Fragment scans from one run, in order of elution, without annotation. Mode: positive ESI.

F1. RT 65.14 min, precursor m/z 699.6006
major, above 30% of base peak: [681.6495, 429.2746, 357.2757]
moderate, 5-30%: [681.0360, 375.3412]
minor, below 5%: [682.3995, 447.1487]

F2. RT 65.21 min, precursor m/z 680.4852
major, above 30% of base peak: [663.7595, 662.6937, 621.4456, 311.2656, 310.2928, 309.2867]
moderate, 5-30%: [661.6859, 660.8260, 652.2661, 651.3079, 648.6403, 645.8588, 644.9706, 624.4842, 623.7267, 622.4655, 620.7005, 610.3531, 608.5038, 537.5944, 536.4321, 524.7155, 523.8329, 519.5864, 508.6033, 439.4254, 412.4012, 411.2583, 397.4779, 379.4044, 369.4406, 339.3811, 297.2865, 292.3476, 227.1037, 211.1784]

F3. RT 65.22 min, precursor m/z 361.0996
major, above 30% of base peak: [304.9702, 279.0733]
moderate, 5-30%: [361.1010, 331.0658, 223.0111, 210.8959, 164.9581, 146.9515]
minor, below 5%: [305.6678, 215.0533]

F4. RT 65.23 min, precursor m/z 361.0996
major, above 30% of base peak: [304.9895]
moderate, 5-30%: [331.0501, 279.0533, 223.0401, 210.9423, 165.0045, 146.9561]
minor, below 5%: [215.0904]

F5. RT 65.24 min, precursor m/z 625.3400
major, above 30% of base peak: [625.3333, 419.1671, 418.1655, 417.1607, 363.1036, 362.1022, 117.0108]
moderate, 5-30%: [590.3270, 505.9857, 505.0834, 389.1572, 388.1540, 387.1523, 373.2031, 372.2025, 361.0999, 355.1961, 354.1928, 353.1906, 342.0016, 332.0862, 324.1841, 323.1809, 283.2652, 268.8897, 165.0318, 147.0215, 118.0141]
minor, below 5%: [510.4064, 493.5820, 481.2429, 387.9990, 204.1284, 114.0392, 105.9458]

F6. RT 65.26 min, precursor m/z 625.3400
major, above 30% of base peak: [419.1529, 418.1657, 417.2022]
moderate, 5-30%: [363.0910, 362.0766, 361.0966]

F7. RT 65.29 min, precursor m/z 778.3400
major, above 30% of base peak: [761.5240, 760.7738, 637.6917, 392.2793, 390.3984]
moderate, 5-30%: [759.9364, 746.5615, 743.7653, 735.4343, 521.4672, 418.2748, 415.4058, 391.4644, 389.4003, 387.3646, 364.2903, 283.3382, 269.3090]
minor, below 5%: [722.8112, 719.9225, 609.6941, 507.5120, 388.3253, 183.9968]

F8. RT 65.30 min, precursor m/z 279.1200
major, above 30% of base peak: [223.0286, 215.1412]
moderate, 5-30%: [205.0450, 187.1853]
minor, below 5%: [193.0384]

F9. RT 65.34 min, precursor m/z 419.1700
major, above 30% of base peak: [363.1019, 362.1038]
moderate, 5-30%: [389.1483, 361.1785, 307.0233, 305.9863]

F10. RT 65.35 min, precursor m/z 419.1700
major, above 30% of base peak: [363.1341, 362.1448]
moderate, 5-30%: [389.2011, 361.1553, 307.0678, 306.0471]
minor, below 5%: [401.3029, 147.0379]

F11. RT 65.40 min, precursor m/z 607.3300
major, above 30% of base peak: [551.3196, 550.3277, 495.2092, 494.2229, 337.1678, 336.1741, 335.1768, 298.1291, 280.0871, 279.0867]
moderate, 5-30%: [549.2672, 493.2162, 439.2324, 438.1609, 437.1786, 400.1616, 399.1382, 355.2696, 354.1744, 353.1611, 344.1071, 343.1006, 299.1043, 297.0902, 281.1149, 273.2132, 272.1658, 271.2383, 243.0583, 242.0238, 241.0605, 224.0951, 223.0109, 216.1315, 215.1375, 159.0324]

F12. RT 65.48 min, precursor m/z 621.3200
major, above 30% of base peak: [621.3149, 509.1893]
moderate, 5-30%: [565.2524, 453.1264, 433.1577, 335.1797, 279.1167, 271.2078, 223.0536, 215.1447]
minor, below 5%: [243.1763, 241.1969, 213.1654, 193.0428, 159.0816]

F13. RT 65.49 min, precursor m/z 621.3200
major, above 30% of base peak: [565.2759, 509.2446]
moderate, 5-30%: [433.1991, 335.1866, 271.2050, 241.2038]
minor, below 5%: [453.1508, 279.1036, 215.1314]

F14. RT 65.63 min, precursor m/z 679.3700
major, above 30% of base peak: [662.5488, 661.6309, 623.5338, 309.2520]
moderate, 5-30%: [644.4559, 635.6298, 607.5858, 606.7155, 589.5520, 585.8314, 547.6024, 535.5758, 519.5126, 507.5282, 493.6029, 465.4718, 451.3690, 441.4425, 423.5033, 411.5011, 381.8875, 339.3112, 310.2706, 297.3697, 283.3057, 269.2752, 266.2135, 255.3199]
minor, below 5%: [563.8576, 533.6019, 524.8577, 515.4944, 513.5794, 253.1950, 227.2726, 184.1347]

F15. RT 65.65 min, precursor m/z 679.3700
major, above 30% of base peak: [662.4602, 661.5698, 623.4586]
moderate, 5-30%: [670.6297, 660.1721, 625.8063, 619.6406, 607.7386, 607.0004, 599.5308, 567.4486, 563.7127, 551.1459, 538.8032, 536.4168, 493.5426, 451.5433, 441.3607, 425.3193, 423.4768, 409.4998, 397.4146, 395.4449, 370.3647, 367.2968, 355.2930, 353.3875, 349.4321, 311.2097, 297.3401, 273.2531, 271.3025, 255.2308, 241.2231, 227.2538, 184.1160]

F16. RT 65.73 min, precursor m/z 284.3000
major, above 30% of base peak: [267.2899, 266.2395, 249.2259]
moderate, 5-30%: [256.2892, 248.2240, 247.2180, 158.1304]
minor, below 5%: [137.0370, 127.1387, 102.0925]

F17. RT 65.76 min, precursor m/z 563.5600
major, above 30% of base peak: [563.5552, 325.3239, 308.2972, 307.3135, 299.3083, 282.2814, 281.2977]
moderate, 5-30%: [545.5447, 327.3396, 310.3129, 297.2928, 280.2662]
minor, below 5%: [237.1141]

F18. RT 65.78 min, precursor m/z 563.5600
major, above 30% of base peak: [325.2770, 307.2892, 281.2780]
moderate, 5-30%: [545.5479, 309.3157, 308.2772, 299.2707, 282.2392, 279.2687]

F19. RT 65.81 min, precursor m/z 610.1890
major, above 30% of base peak: [355.0728]
moderate, 5-30%: [418.9985, 415.0403, 400.9879, 344.9793, 299.0643, 285.0123, 281.0536, 239.0970, 221.0862, 167.0569, 149.0462]

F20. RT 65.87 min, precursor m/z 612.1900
major, above 30% of base peak: [357.0706, 356.0733, 355.0726]
moderate, 5-30%: [420.9969, 417.0378, 402.9857, 301.0613, 300.0643, 299.0639, 287.0093, 286.0124, 285.0119, 283.0504, 281.0531, 241.0934, 240.0970, 239.0967, 223.0821, 222.0863, 221.0860, 167.0568, 151.0426, 149.0459]
minor, below 5%: [500.2476, 491.0563, 418.9986, 401.9872, 400.9864, 282.0546]

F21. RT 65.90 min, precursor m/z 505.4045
major, above 30% of base peak: [488.4923, 487.5331]
moderate, 5-30%: [470.5600, 469.4113, 455.4483, 433.5182, 294.3320, 240.2989]
minor, below 5%: [486.5782, 407.4202, 267.1312]

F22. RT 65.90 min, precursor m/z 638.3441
major, above 30% of base peak: [582.2504, 526.1877, 394.0926, 393.0898]
moderate, 5-30%: [581.2469, 525.1838, 470.1225, 338.0291, 337.0262, 147.1177]
minor, below 5%: [239.0480]

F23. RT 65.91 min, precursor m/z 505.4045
major, above 30% of base peak: [488.4613, 487.5425]
moderate, 5-30%: [470.6871, 455.4327, 449.5523, 435.3944, 421.5083, 351.3900, 283.1684, 265.3162]
minor, below 5%: [433.5006, 415.4153, 393.3966, 377.3938]

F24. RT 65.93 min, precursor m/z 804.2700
major, above 30% of base peak: [755.2509]
moderate, 5-30%: [754.6053, 237.0372]

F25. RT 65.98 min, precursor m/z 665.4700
major, above 30% of base peak: [497.2762, 496.2732, 441.2130, 440.2095]
moderate, 5-30%: [553.3389, 552.3381, 495.2707, 439.2051]
minor, below 5%: [385.1501]

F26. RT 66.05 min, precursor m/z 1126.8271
major, above 30% of base peak: [1109.9039, 1092.1058, 873.8115, 686.5181, 685.5432, 644.3535, 621.3270, 499.5131, 498.4951, 463.4426]
moderate, 5-30%: [1079.9021, 1071.0983, 1062.2251, 1057.5848, 1046.6675, 1045.4308, 1032.5979, 1029.1675, 1022.9269, 1012.5632, 986.0392, 966.7980, 956.7045, 914.8190, 856.9163, 807.5356, 798.9000, 786.6459, 757.9064, 663.2855, 646.5475, 639.5267, 526.6090, 496.4489, 495.2771, 401.2922]

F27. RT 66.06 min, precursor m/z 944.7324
major, above 30% of base peak: [933.4565, 926.7296, 910.9275, 891.7889, 872.6991, 869.8116, 859.5802, 823.2352, 782.5391, 663.7133, 653.8022, 542.5507, 509.2413, 422.4818, 293.2960]
moderate, 5-30%: [928.1962, 900.9633, 879.8080, 854.9562, 814.3522, 781.6938, 746.2131, 742.3032, 734.1113, 655.7133, 652.6152, 641.0631, 603.6309, 583.4404, 555.7993, 513.6241, 507.4807, 481.3155, 429.4795, 325.3556, 311.2015]

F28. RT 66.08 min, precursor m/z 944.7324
major, above 30% of base peak: [927.8481, 926.8486, 909.5596]
moderate, 5-30%: [933.2883, 915.6252, 913.5789, 900.7921, 890.7205, 889.6265, 884.8253, 862.9664, 859.6547, 832.7147, 812.7329, 809.7924, 782.5986, 773.5555, 772.5522, 760.4119, 732.6003, 730.8514, 711.6147, 703.6058, 678.5226, 663.5273, 638.5459, 592.8461, 567.0815, 561.5857, 536.6483, 512.9974, 493.6848, 463.5364, 362.0421, 308.0765, 193.2414]

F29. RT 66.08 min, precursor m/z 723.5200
major, above 30% of base peak: [664.4636, 608.3996, 552.3359]
moderate, 5-30%: [689.9977, 638.3177, 607.4007, 596.1754, 551.3311, 548.3645, 460.7222, 447.2276, 432.3286, 425.8669, 310.0951, 256.0763, 252.1286, 219.1272, 184.0746, 157.0230, 146.9838, 117.9614]

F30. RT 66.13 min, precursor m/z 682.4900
major, above 30% of base peak: [665.6085, 664.6213]
moderate, 5-30%: [673.2691, 646.6187, 637.5044, 629.2800, 626.8007, 623.4871, 622.6122, 607.1658, 569.7966, 549.5383, 537.6694, 521.6877, 502.5486, 495.5650, 493.6747, 479.5016, 451.5356, 439.4110, 423.4691, 413.3681, 411.4078, 409.4435, 398.3734, 395.2476, 369.3248, 355.3637, 312.6942, 311.3398, 292.3452, 283.2468, 265.1135, 264.3274]
minor, below 5%: [636.5861, 535.8145]

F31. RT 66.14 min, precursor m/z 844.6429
major, above 30% of base peak: [788.3378, 184.0747, 182.1917]
moderate, 5-30%: [732.2750, 182.1663]
minor, below 5%: [805.6843, 701.2609, 495.2432, 473.8874, 401.3135, 327.3907, 198.8902, 179.8695, 171.9411]

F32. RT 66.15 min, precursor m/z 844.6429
major, above 30% of base peak: [788.3737, 182.1321]
moderate, 5-30%: [827.1261, 789.4072]
minor, below 5%: [826.0511, 787.6841]

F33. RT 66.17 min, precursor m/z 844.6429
major, above 30% of base peak: [788.3409, 182.1069]
moderate, 5-30%: [826.9285, 789.4246]
minor, below 5%: [787.3102, 639.3472, 184.0406]

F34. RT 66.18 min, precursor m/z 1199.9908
major, above 30% of base peak: [537.5330]
moderate, 5-30%: [1182.1934, 1180.9674, 1143.6422, 1139.3071, 1137.1898, 1117.4944, 1114.0789, 1046.8184, 1006.7347, 929.6477, 913.6680, 850.6345, 840.5370, 839.8671, 664.6361, 646.5242, 629.8270, 487.7045]
minor, below 5%: [1164.3861, 1148.4415, 1105.2202, 857.6116, 811.7067, 783.6278, 603.9208]

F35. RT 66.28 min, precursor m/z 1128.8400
major, above 30% of base peak: [1111.1581, 663.6733, 465.5653]
moderate, 5-30%: [1112.0686, 1096.9482, 1094.1709, 1089.8887, 1083.8739, 1075.6163, 1074.2839, 1072.8610, 1070.9282, 1069.9767, 1045.8793, 1027.6433, 973.4679, 912.0093, 892.0155, 884.0530, 873.2440, 837.7206, 811.3776, 777.7053, 774.8029, 744.7819, 715.6859, 645.6665, 607.5210, 576.5493, 551.4342, 515.3230, 511.4338, 501.4301, 499.3174, 480.3379, 307.1505]

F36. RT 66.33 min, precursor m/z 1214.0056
major, above 30% of base peak: [551.6376]
moderate, 5-30%: [1197.0927, 1195.6738, 1184.9319, 1178.0591, 1168.9340, 1151.4669, 1132.0134, 1107.2189, 987.7170, 947.8606, 885.7206, 853.6101, 696.4216, 601.5044, 597.4767, 281.2214]
minor, below 5%: [1125.4974, 851.5433, 660.6571, 550.5541, 549.6546]

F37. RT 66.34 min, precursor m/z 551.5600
major, above 30% of base peak: [495.2701, 313.3237, 299.3083]
moderate, 5-30%: [551.5579, 439.2067, 327.3394, 310.3128, 309.3290, 296.2972, 295.3132, 285.2923, 282.2814, 281.2976, 268.2657, 267.2816]

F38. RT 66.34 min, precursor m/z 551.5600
major, above 30% of base peak: [495.2909]
moderate, 5-30%: [533.6059, 313.3379, 309.3465, 295.3219, 281.3184, 267.2943]
minor, below 5%: [495.9029, 299.3122]

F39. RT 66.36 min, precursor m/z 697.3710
major, above 30% of base peak: [680.4084, 323.3155]
moderate, 5-30%: [679.6503, 641.5163, 340.0440, 305.3790]
minor, below 5%: [678.4001]

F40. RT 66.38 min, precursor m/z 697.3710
major, above 30% of base peak: [680.2742, 323.3173]
moderate, 5-30%: [678.7042, 641.5307, 340.0287, 305.3572]

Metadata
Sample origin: Mus musculus
Acquired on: LTQ Orbitrap Velos
Preparation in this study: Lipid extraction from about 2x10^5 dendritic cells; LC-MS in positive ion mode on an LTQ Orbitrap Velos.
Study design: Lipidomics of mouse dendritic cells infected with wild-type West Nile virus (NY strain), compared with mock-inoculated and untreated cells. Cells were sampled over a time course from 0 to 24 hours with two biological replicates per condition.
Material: dendritic cells
Treatment: West Nile virus wild type (WNV-NY)
Method: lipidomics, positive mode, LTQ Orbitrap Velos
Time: 24 h
Project: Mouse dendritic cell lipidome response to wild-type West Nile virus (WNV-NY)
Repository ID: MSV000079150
